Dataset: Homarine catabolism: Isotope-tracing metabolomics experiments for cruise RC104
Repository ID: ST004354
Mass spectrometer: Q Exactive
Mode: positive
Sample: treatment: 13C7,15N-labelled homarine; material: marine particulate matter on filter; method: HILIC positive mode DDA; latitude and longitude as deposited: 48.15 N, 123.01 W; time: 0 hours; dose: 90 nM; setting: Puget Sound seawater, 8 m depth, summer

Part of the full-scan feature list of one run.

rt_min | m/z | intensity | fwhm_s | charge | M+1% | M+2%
4.01 | 202.180 | 2.3e4 | 6 | - | - | -
4.01 | 193.008 | 1.1e4 | 21 | - | - | -
4.01 | 223.117 | 9.9e3 | 28 | - | - | -
4.01 | 396.394 | 9.8e3 | 160 | - | - | -
4.01 | 372.249 | 8.8e3 | 40 | - | - | -
4.01 | 354.336 | 7.8e3 | 46 | - | - | -
4.01 | 344.298 | 7.5e3 | 162 | - | - | -
4.04 | 121.024 | 8.2e3 | 28 | - | - | -
4.06 | 94.546 | 2.5e4 | 43 | - | - | -
4.06 | 189.123 | 2.3e4 | 41 | - | - | -
4.11 | 161.128 | 7.1e3 | 28 | - | - | -
4.19 | 95.050 | 1.1e4 | 31 | - | - | -
4.21 | 176.092 | 3.1e4 | 28 | - | - | -
4.21 | 106.042 | 7.1e3 | 23 | - | - | -
4.23 | 136.022 | 1.1e4 | 210 | - | - | -
4.26 | 242.222 | 2.3e4 | 104 | - | - | -
4.28 | 158.081 | 1.5e4 | 75 | - | - | -
4.28 | 236.073 | 8.2e3 | 155 | - | - | -
4.31 | 156.954 | 9.3e3 | 32 | - | - | -
4.33 | 94.546 | 2.3e4 | 16 | - | - | -
4.36 | 84.058 | 2.5e4 | 103 | - | - | -
4.36 | 291.112 | 1.5e4 | 34 | - | - | -
4.36 | 180.065 | 8.3e3 | 34 | - | - | -
4.36 | 278.202 | 7.6e3 | 183 | - | - | -
4.38 | 202.216 | 8.3e3 | 66 | - | - | -
4.38 | 272.258 | 7.1e3 | 159 | - | - | -
4.41 | 95.049 | 9.5e3 | 9 | - | - | -
4.41 | 400.244 | 9.2e3 | 7 | - | - | -
4.43 | 220.169 | 1.1e4 | 196 | - | - | -
4.46 | 219.134 | 1.3e4 | 63 | - | - | -
4.48 | 157.170 | 1.1e4 | 128 | - | - | -
4.50 | 117.102 | 1.4e4 | 29 | - | - | -
4.53 | 95.049 | 7.8e3 | 7 | - | - | -
4.55 | 113.071 | 1.0e4 | 43 | - | - | -
4.55 | 96.064 | 7.3e3 | 82 | - | - | -
4.58 | 127.032 | 8.9e3 | 38 | - | - | -
4.60 | 400.887 | 8.0e3 | 166 | - | - | -
4.62 | 141.088 | 3.0e4 | 26 | - | - | -
4.62 | 94.546 | 2.6e4 | 20 | - | - | -
4.62 | 254.160 | 9.2e3 | 40 | - | - | -
4.67 | 276.107 | 9.0e3 | 35 | - | - | -
4.67 | 143.027 | 8.3e3 | 29 | - | - | -
4.70 | 199.111 | 2.0e4 | 29 | - | - | -
4.70 | 176.035 | 1.1e4 | 22 | - | - | -
4.70 | 274.139 | 9.2e3 | 29 | - | - | -
4.70 | 142.054 | 7.1e3 | 88 | - | - | -
4.72 | 209.102 | 3.2e4 | 37 | - | - | -
4.72 | 226.128 | 2.1e4 | 32 | - | - | -
4.72 | 162.055 | 8.3e3 | 35 | - | - | -
4.72 | 108.068 | 7.6e3 | 63 | - | - | -
4.75 | 137.068 | 1.6e4 | 28 | - | - | -
4.77 | 94.546 | 2.8e4 | 35 | - | - | -
4.82 | 95.049 | 1.3e4 | 21 | - | - | -
4.84 | 112.062 | 2.1e4 | 31 | - | - | -
4.84 | 140.143 | 1.2e4 | 28 | - | - | -
4.84 | 213.094 | 7.4e3 | 13 | - | - | -
4.87 | 269.101 | 1.1e4 | 32 | - | - | -
4.90 | 141.113 | 2.2e4 | 42 | - | - | -
4.90 | 258.170 | 7.5e3 | 42 | - | - | -
4.92 | 143.081 | 1.1e4 | 29 | - | - | -
4.94 | 120.102 | 2.1e4 | 24 | - | - | -
5.05 | 260.160 | 9.6e3 | 83 | - | - | -
5.07 | 232.154 | 8.2e3 | 104 | - | - | -
5.11 | 94.546 | 2.5e4 | 13 | - | - | -
5.11 | 148.097 | 9.7e3 | 17 | - | - | -
5.11 | 146.081 | 8.9e3 | 88 | - | - | -
5.11 | 316.284 | 6.9e3 | 181 | - | - | -
5.18 | 137.059 | 4.4e4 | 29 | - | - | -
5.18 | 198.079 | 4.0e4 | 25 | - | - | -
5.18 | 119.035 | 1.0e4 | 28 | - | - | -
5.21 | 148.097 | 1.3e4 | 9 | - | - | -
5.23 | 243.137 | 8.0e3 | 26 | - | - | -
5.26 | 258.145 | 7.4e3 | 56 | - | - | -
5.28 | 104.107 | 1.1e4 | 33 | - | - | -
5.28 | 147.931 | 8.3e3 | 66 | - | - | -
5.33 | 188.958 | 3.9e4 | 73 | - | - | -
5.40 | 190.957 | 3.4e4 | 70 | - | - | -
5.40 | 277.922 | 1.5e4 | 35 | - | - | -
5.43 | 209.052 | 3.7e4 | 66 | 1 | 13 | -
5.43 | 154.118 | 8.3e3 | 22 | - | - | -
5.45 | 123.941 | 2.0e4 | 65 | - | - | -
5.45 | 129.066 | 1.6e4 | 35 | - | - | -
5.45 | 131.043 | 9.1e3 | 63 | - | - | -
5.45 | 216.020 | 7.8e3 | 21 | - | - | -
5.48 | 208.918 | 9.6e3 | 48 | - | - | -
5.48 | 293.895 | 9.4e3 | 34 | - | - | -
5.48 | 187.144 | 8.2e3 | 147 | - | - | -
5.50 | 300.155 | 2.3e4 | 38 | 1 | 19 | -
5.50 | 300.997 | 9.2e3 | 38 | - | - | -
5.53 | 255.097 | 1.3e4 | 42 | - | - | -
5.53 | 130.061 | 8.0e3 | 24 | - | - | -
5.55 | 187.126 | 8.4e3 | 215 | - | - | -
5.55 | 176.128 | 7.7e3 | 25 | - | - | -
5.55 | 87.056 | 7.2e3 | 82 | - | - | -
5.58 | 259.165 | 1.8e4 | 54 | - | - | -
5.60 | 319.054 | 2.1e4 | 86 | - | - | -
5.60 | 313.143 | 8.6e3 | 58 | - | - | -
5.63 | 95.050 | 1.2e4 | 45 | - | - | -
5.63 | 181.163 | 7.3e3 | 201 | - | - | -
5.67 | 94.546 | 2.8e4 | 22 | - | - | -
5.67 | 84.058 | 2.7e4 | 85 | - | - | -
5.75 | 139.052 | 3.6e4 | 12 | - | - | -
5.75 | 211.169 | 7.9e3 | 106 | - | - | -
5.77 | 117.066 | 1.6e4 | 45 | - | - | -
5.77 | 304.284 | 9.9e3 | 41 | - | - | -
5.77 | 334.310 | 8.7e3 | 103 | - | - | -
5.77 | 272.258 | 6.9e3 | 25 | - | - | -
5.79 | 195.123 | 1.2e4 | 17 | - | - | -
5.79 | 371.363 | 7.6e3 | 79 | - | - | -
5.79 | 129.102 | 7.4e3 | 17 | - | - | -
5.79 | 314.091 | 7.4e3 | 50 | - | - | -
5.82 | 132.056 | 8.0e3 | 99 | - | - | -
5.82 | 192.009 | 7.8e3 | 17 | - | - | -
5.82 | 230.062 | 7.7e3 | 10 | - | - | -
5.84 | 94.546 | 3.2e4 | 21 | - | - | -
5.84 | 176.035 | 2.7e4 | 24 | - | - | -
5.87 | 171.080 | 1.3e4 | 23 | - | - | -
5.87 | 153.051 | 7.3e3 | 43 | - | - | -
5.89 | 536.165 | 1.2e4 | 137 | 1 | 39 | -
5.89 | 60.058 | 9.7e3 | 7 | - | - | -
5.89 | 213.094 | 9.0e3 | 39 | - | - | -
5.91 | 138.084 | 1.6e4 | 20 | - | - | -
5.91 | 201.107 | 9.7e3 | 20 | - | - | -
5.91 | 213.147 | 7.4e3 | 19 | - | - | -
5.91 | 319.042 | 7.3e3 | 45 | - | - | -
5.94 | 278.202 | 8.9e3 | 19 | - | - | -
5.96 | 138.024 | 2.0e4 | 15 | - | - | -
5.96 | 261.121 | 1.6e4 | 221 | - | - | -
5.98 | 138.475 | 3.3e4 | 22 | - | - | -
5.98 | 344.298 | 8.4e3 | 76 | - | - | -
5.98 | 680.479 | 7.7e3 | 215 | - | - | -
6.00 | 147.959 | 1.1e4 | 25 | - | - | -
6.00 | 246.145 | 1.0e4 | 70 | - | - | -
6.00 | 190.102 | 9.2e3 | 19 | - | - | -
6.00 | 475.297 | 8.8e3 | 57 | - | - | -
6.00 | 340.348 | 8.5e3 | 32 | - | - | -
6.00 | 191.936 | 7.1e3 | 30 | - | - | -
6.03 | 324.217 | 1.1e4 | 263 | - | - | -
6.03 | 217.107 | 1.0e4 | 22 | - | - | -
6.05 | 204.129 | 3.9e4 | 15 | - | - | -
6.05 | 192.944 | 3.4e4 | 56 | - | - | -
6.05 | 148.993 | 3.3e4 | 62 | - | - | -
6.05 | 94.546 | 3.2e4 | 24 | - | - | -
6.05 | 84.058 | 3.0e4 | 24 | - | - | -
6.05 | 138.084 | 2.9e4 | 12 | - | - | -
6.05 | 160.037 | 2.9e4 | 24 | - | - | -
6.05 | 168.025 | 2.5e4 | 65 | - | - | -
6.05 | 358.233 | 1.2e4 | 92 | - | - | -
6.05 | 79.042 | 1.2e4 | 46 | - | - | -
6.05 | 139.073 | 1.0e4 | 15 | - | - | -
6.05 | 170.129 | 9.5e3 | 32 | - | - | -
6.05 | 399.358 | 8.9e3 | 84 | - | - | -
6.05 | 138.080 | 8.9e3 | 33 | - | - | -
6.05 | 112.095 | 7.7e3 | 112 | - | - | -
6.07 | 138.476 | 4.7e4 | 17 | - | - | -
6.07 | 138.029 | 1.6e4 | 19 | - | - | -
6.07 | 91.042 | 1.6e4 | 51 | - | - | -
6.07 | 138.033 | 1.5e4 | 14 | - | - | -
6.07 | 138.074 | 1.2e4 | 14 | - | - | -
6.07 | 138.035 | 1.1e4 | 25 | - | - | -
6.07 | 521.358 | 1.1e4 | 52 | - | - | -
6.07 | 138.078 | 9.4e3 | 35 | - | - | -
6.07 | 242.158 | 8.6e3 | 59 | - | - | -
6.10 | 172.169 | 1.3e4 | 34 | - | - | -
6.10 | 110.060 | 1.3e4 | 38 | - | - | -
6.10 | 235.080 | 1.1e4 | 44 | - | - | -
6.10 | 262.143 | 1.1e4 | 36 | - | - | -
6.10 | 188.024 | 1.1e4 | 61 | - | - | -
6.10 | 296.045 | 8.5e3 | 30 | - | - | -
6.10 | 121.089 | 8.0e3 | 21 | - | - | -
6.12 | 93.058 | 2.6e4 | 26 | - | - | -
6.12 | 101.083 | 2.6e4 | 31 | - | - | -
6.12 | 148.080 | 1.6e4 | 25 | - | - | -
6.12 | 275.175 | 1.2e4 | 35 | - | - | -
6.12 | 126.066 | 1.1e4 | 97 | - | - | -
6.12 | 95.049 | 1.0e4 | 6 | - | - | -
6.12 | 247.165 | 8.6e3 | 50 | - | - | -
6.12 | 158.096 | 8.3e3 | 82 | - | - | -
6.12 | 126.091 | 8.1e3 | 21 | - | - | -
6.12 | 158.986 | 7.3e3 | 19 | - | - | -
6.14 | 96.045 | 4.1e4 | 31 | - | - | -
6.14 | 142.062 | 2.8e4 | 18 | - | - | -
6.14 | 520.355 | 2.2e4 | 250 | - | - | -
6.14 | 135.102 | 1.5e4 | 32 | - | - | -
6.14 | 220.118 | 1.5e4 | 31 | - | - | -
6.14 | 183.084 | 1.4e4 | 44 | - | - | -
6.14 | 186.185 | 1.3e4 | 32 | - | - | -
6.14 | 392.287 | 1.3e4 | 59 | - | - | -
6.14 | 124.095 | 1.3e4 | 15 | - | - | -
6.14 | 212.149 | 1.3e4 | 20 | - | - | -
6.14 | 400.244 | 1.2e4 | 20 | - | - | -
6.14 | 215.087 | 1.2e4 | 25 | - | - | -
6.14 | 240.170 | 1.1e4 | 21 | - | - | -
6.14 | 245.095 | 1.0e4 | 17 | - | - | -
6.14 | 159.030 | 9.7e3 | 26 | - | - | -
6.14 | 112.039 | 7.8e3 | 34 | - | - | -
6.14 | 132.056 | 7.8e3 | 48 | - | - | -
6.14 | 420.331 | 7.8e3 | 131 | - | - | -
6.14 | 385.361 | 7.4e3 | 91 | - | - | -
6.17 | 60.064 | 3.7e4 | 29 | - | - | -
6.17 | 78.034 | 1.5e4 | 30 | - | - | -
6.17 | 371.326 | 1.5e4 | 21 | - | - | -
6.17 | 166.050 | 1.3e4 | 64 | - | - | -
6.17 | 399.394 | 1.0e4 | 29 | - | - | -
6.17 | 258.279 | 9.5e3 | 62 | - | - | -
6.17 | 179.064 | 7.6e3 | 127 | - | - | -
6.17 | 319.042 | 7.4e3 | 28 | - | - | -
6.19 | 94.546 | 4.6e4 | 10 | - | - | -
6.19 | 134.117 | 4.3e4 | 36 | - | - | -
6.19 | 240.142 | 3.8e4 | 148 | - | - | -
6.19 | 343.295 | 3.5e4 | 120 | - | - | -
6.19 | 219.080 | 3.2e4 | 22 | - | - | -
6.19 | 172.152 | 1.4e4 | 21 | - | - | -
6.19 | 60.058 | 1.4e4 | 21 | - | - | -
6.19 | 232.963 | 1.3e4 | 105 | - | - | -
6.19 | 137.047 | 1.1e4 | 11 | - | - | -
6.19 | 77.039 | 9.5e3 | 10 | - | - | -
6.19 | 229.191 | 9.2e3 | 89 | - | - | -
6.19 | 213.094 | 9.1e3 | 28 | - | - | -
6.19 | 338.086 | 8.0e3 | 28 | - | - | -
6.19 | 115.095 | 7.8e3 | 70 | - | - | -
6.19 | 316.188 | 7.7e3 | 223 | - | - | -
6.19 | 227.154 | 7.7e3 | 24 | - | - | -
6.19 | 137.108 | 7.5e3 | 13 | - | - | -
6.21 | 143.072 | 2.1e4 | 24 | - | - | -
6.21 | 428.275 | 1.3e4 | 178 | - | - | -
6.21 | 148.039 | 1.1e4 | 24 | - | - | -
6.21 | 155.118 | 1.1e4 | 24 | - | - | -
6.21 | 200.049 | 1.1e4 | 25 | - | - | -
6.21 | 306.181 | 1.0e4 | 54 | - | - | -
6.21 | 128.107 | 9.5e3 | 11 | - | - | -
6.21 | 404.032 | 9.3e3 | 63 | - | - | -
6.21 | 259.169 | 8.2e3 | 39 | - | - | -
6.21 | 427.389 | 8.1e3 | 54 | - | - | -
6.21 | 138.090 | 7.7e3 | 16 | - | - | -
6.21 | 131.082 | 7.2e3 | 10 | - | - | -
6.24 | 146.117 | 2.2e4 | 24 | - | - | -
6.24 | 60.045 | 1.5e4 | 25 | - | - | -
6.24 | 176.128 | 1.2e4 | 34 | - | - | -
6.24 | 231.929 | 1.1e4 | 111 | - | - | -
6.24 | 182.024 | 9.5e3 | 13 | - | - | -
6.24 | 198.112 | 8.0e3 | 20 | - | - | -
6.24 | 352.321 | 7.8e3 | 8 | - | - | -
6.26 | 138.085 | 1.8e4 | 17 | - | - | -
6.26 | 180.065 | 1.4e4 | 25 | - | - | -
6.26 | 399.358 | 1.1e4 | 10 | - | - | -
6.26 | 213.138 | 7.9e3 | 7 | - | - | -
6.26 | 171.138 | 7.9e3 | 41 | - | - | -
6.26 | 240.232 | 7.1e3 | 59 | - | - | -
6.28 | 94.546 | 3.1e4 | 13 | - | - | -
6.28 | 195.123 | 1.5e4 | 51 | - | - | -
6.28 | 708.511 | 1.4e4 | 65 | - | - | -
6.28 | 138.073 | 1.3e4 | 10 | - | - | -
6.28 | 244.191 | 9.0e3 | 77 | - | - | -
6.28 | 63.064 | 7.5e3 | 46 | - | - | -
6.28 | 187.126 | 7.3e3 | 78 | - | - | -
6.31 | 143.027 | 1.3e4 | 38 | - | - | -
6.31 | 355.368 | 1.1e4 | 152 | - | - | -
6.31 | 93.034 | 9.0e3 | 211 | - | - | -
6.33 | 176.143 | 1.1e4 | 39 | - | - | -
6.33 | 181.163 | 9.5e3 | 96 | - | - | -
6.33 | 213.147 | 7.7e3 | 43 | - | - | -
6.33 | 102.067 | 7.6e3 | 52 | - | - | -
6.33 | 190.050 | 7.5e3 | 23 | - | - | -
6.35 | 158.117 | 3.9e4 | 38 | - | - | -
6.35 | 165.062 | 2.0e4 | 26 | - | - | -
6.35 | 138.026 | 1.6e4 | 28 | - | - | -
6.35 | 493.327 | 1.1e4 | 63 | - | - | -
6.35 | 181.170 | 8.0e3 | 22 | - | - | -
6.38 | 168.123 | 8.4e3 | 57 | - | - | -
6.40 | 189.073 | 1.2e4 | 37 | - | - | -
6.40 | 296.045 | 8.7e3 | 56 | - | - | -
6.40 | 217.107 | 7.2e3 | 21 | - | - | -
6.42 | 157.170 | 9.4e3 | 47 | - | - | -
6.42 | 278.211 | 9.2e3 | 39 | - | - | -
6.42 | 158.045 | 8.8e3 | 46 | - | - | -
6.42 | 188.128 | 7.0e3 | 12 | - | - | -
6.47 | 215.088 | 1.3e4 | 14 | - | - | -
6.47 | 182.102 | 9.2e3 | 23 | - | - | -
6.47 | 103.051 | 7.3e3 | 39 | - | - | -
6.50 | 225.937 | 1.0e4 | 26 | - | - | -
6.50 | 259.169 | 7.7e3 | 36 | - | - | -
6.55 | 121.084 | 1.2e4 | 29 | - | - | -
6.55 | 242.044 | 1.0e4 | 26 | - | - | -
6.55 | 168.069 | 1.0e4 | 27 | - | - | -
6.57 | 94.546 | 3.8e4 | 23 | - | - | -
6.57 | 140.959 | 3.1e4 | 26 | - | - | -
6.57 | 162.076 | 2.3e4 | 44 | - | - | -
6.57 | 88.051 | 1.0e4 | 23 | - | - | -
6.57 | 165.139 | 9.7e3 | 298 | - | - | -
6.57 | 188.128 | 8.2e3 | 9 | - | - | -
6.57 | 304.284 | 7.3e3 | 36 | - | - | -
6.57 | 180.952 | 7.3e3 | 23 | - | - | -
6.59 | 199.984 | 1.3e4 | 27 | - | - | -
6.62 | 192.123 | 1.5e4 | 33 | - | - | -
6.62 | 83.056 | 1.4e4 | 21 | - | - | -
6.64 | 173.130 | 1.0e4 | 22 | - | - | -
6.64 | 316.284 | 9.0e3 | 51 | - | - | -
6.66 | 103.055 | 1.3e4 | 36 | - | - | -
6.66 | 210.133 | 9.5e3 | 36 | - | - | -
6.66 | 164.035 | 8.4e3 | 20 | - | - | -
6.66 | 202.216 | 7.5e3 | 60 | - | - | -
6.66 | 213.094 | 7.3e3 | 14 | - | - | -
6.69 | 128.131 | 2.9e4 | 29 | - | - | -
6.69 | 315.300 | 1.7e4 | 64 | - | - | -
6.69 | 131.162 | 1.5e4 | 43 | - | - | -
6.71 | 96.064 | 7.0e3 | 25 | - | - | -
6.74 | 199.169 | 7.1e3 | 46 | - | - | -
6.74 | 162.112 | 7.1e3 | 10 | - | - | -
6.76 | 142.086 | 2.3e4 | 31 | - | - | -
6.76 | 119.126 | 1.5e4 | 23 | - | - | -
6.76 | 201.018 | 1.3e4 | 33 | - | - | -
6.76 | 83.086 | 1.2e4 | 26 | - | - | -
6.78 | 100.112 | 4.7e4 | 40 | - | - | -
6.78 | 246.145 | 7.8e3 | 50 | - | - | -
6.81 | 165.076 | 8.6e3 | 27 | - | - | -
6.83 | 213.094 | 9.0e3 | 19 | - | - | -
6.83 | 159.030 | 7.6e3 | 30 | - | - | -
6.83 | 141.066 | 7.1e3 | 26 | - | - | -
6.86 | 195.123 | 9.0e3 | 27 | - | - | -
6.86 | 156.138 | 8.3e3 | 20 | - | - | -
6.88 | 84.058 | 2.3e4 | 47 | - | - | -
6.88 | 215.089 | 1.2e4 | 49 | - | - | -
6.91 | 144.927 | 2.7e4 | 99 | - | - | -
6.93 | 131.082 | 8.6e3 | 50 | - | - | -
6.95 | 274.139 | 8.7e3 | 23 | - | - | -
6.98 | 95.050 | 1.3e4 | 40 | - | - | -
6.98 | 154.086 | 1.1e4 | 90 | - | - | -
6.98 | 126.077 | 8.0e3 | 69 | - | - | -
7.00 | 159.028 | 4.0e4 | 20 | - | - | -
7.00 | 228.207 | 8.3e3 | 43 | - | - | -
7.02 | 87.056 | 8.0e3 | 83 | - | - | -
7.02 | 175.002 | 7.7e3 | 19 | - | - | -
7.07 | 150.077 | 3.5e4 | 20 | - | - | -
7.07 | 143.154 | 9.6e3 | 83 | - | - | -
7.07 | 158.081 | 8.2e3 | 85 | - | - | -
7.12 | 330.263 | 7.9e3 | 126 | - | - | -
7.14 | 120.102 | 3.7e4 | 23 | - | - | -
7.14 | 202.918 | 1.6e4 | 58 | - | - | -
7.14 | 126.103 | 1.5e4 | 23 | - | - | -
7.14 | 103.956 | 9.0e3 | 125 | - | - | -
7.14 | 198.112 | 7.6e3 | 69 | - | - | -
7.14 | 143.066 | 7.2e3 | 26 | - | - | -
7.17 | 228.098 | 4.1e4 | 23 | - | - | -
7.17 | 218.102 | 3.0e4 | 23 | - | - | -
7.17 | 196.064 | 1.7e4 | 17 | - | - | -
7.17 | 213.094 | 8.5e3 | 19 | - | - | -
7.17 | 268.154 | 7.1e3 | 46 | - | - | -
7.19 | 148.097 | 8.9e3 | 20 | - | - | -
7.19 | 187.945 | 8.8e3 | 30 | - | - | -
7.19 | 195.122 | 8.2e3 | 11 | - | - | -
7.26 | 168.149 | 4.4e4 | 23 | - | - | -
7.26 | 226.936 | 1.1e4 | 62 | - | - | -
7.29 | 109.076 | 1.9e4 | 33 | - | - | -
7.29 | 175.108 | 1.1e4 | 66 | - | - | -
7.29 | 165.064 | 1.1e4 | 40 | - | - | -
7.29 | 245.149 | 8.5e3 | 62 | - | - | -
7.29 | 226.210 | 8.2e3 | 77 | - | - | -
7.29 | 188.128 | 7.7e3 | 38 | - | - | -
7.29 | 259.169 | 7.6e3 | 14 | - | - | -
7.31 | 340.155 | 3.1e4 | 18 | - | - | -
7.31 | 361.160 | 2.2e4 | 21 | - | - | -
7.31 | 85.051 | 1.9e4 | 21 | - | - | -
7.31 | 196.080 | 9.0e3 | 110 | - | - | -
7.31 | 168.069 | 9.0e3 | 32 | - | - | -
7.33 | 206.046 | 9.5e3 | 11 | - | - | -
7.36 | 186.944 | 4.7e4 | 87 | - | - | -
7.36 | 229.121 | 3.7e4 | 22 | - | - | -
7.36 | 88.113 | 3.1e4 | 25 | - | - | -
7.36 | 310.129 | 1.6e4 | 11 | - | - | -
7.36 | 206.025 | 1.4e4 | 63 | - | - | -
7.36 | 133.098 | 7.4e3 | 19 | - | - | -
7.36 | 251.102 | 7.1e3 | 10 | - | - | -
7.38 | 338.160 | 2.7e4 | 19 | - | - | -
7.38 | 165.064 | 1.4e4 | 8 | - | - | -
7.38 | 275.175 | 1.0e4 | 22 | - | - | -
7.38 | 195.123 | 9.0e3 | 8 | - | - | -
7.40 | 84.058 | 2.3e4 | 12 | - | - | -
7.40 | 104.107 | 1.8e4 | 26 | - | - | -
7.40 | 283.128 | 1.4e4 | 24 | - | - | -
7.43 | 123.049 | 1.0e4 | 27 | - | - | -
7.45 | 148.097 | 1.3e4 | 25 | - | - | -
7.45 | 150.112 | 1.2e4 | 26 | - | - | -
7.45 | 213.094 | 1.1e4 | 16 | - | - | -
7.45 | 156.102 | 7.9e3 | 77 | - | - | -
7.45 | 130.966 | 7.8e3 | 78 | - | - | -
7.45 | 143.066 | 7.7e3 | 17 | - | - | -
7.45 | 93.034 | 7.4e3 | 18 | - | - | -
7.47 | 215.089 | 1.2e4 | 7 | - | - | -
7.47 | 136.946 | 8.0e3 | 58 | - | - | -
7.47 | 288.924 | 7.1e3 | 19 | - | - | -
7.47 | 203.955 | 7.0e3 | 12 | - | - | -
7.50 | 158.094 | 9.5e3 | 18 | - | - | -
7.52 | 197.008 | 3.6e4 | 31 | - | - | -
7.52 | 296.045 | 8.2e3 | 8 | - | - | -
7.52 | 222.952 | 8.1e3 | 39 | - | - | -
7.52 | 245.095 | 7.6e3 | 37 | - | - | -
7.54 | 119.083 | 4.1e4 | 8 | - | - | -
7.54 | 168.065 | 2.5e4 | 19 | - | - | -
7.54 | 118.419 | 2.3e4 | 9 | - | - | -
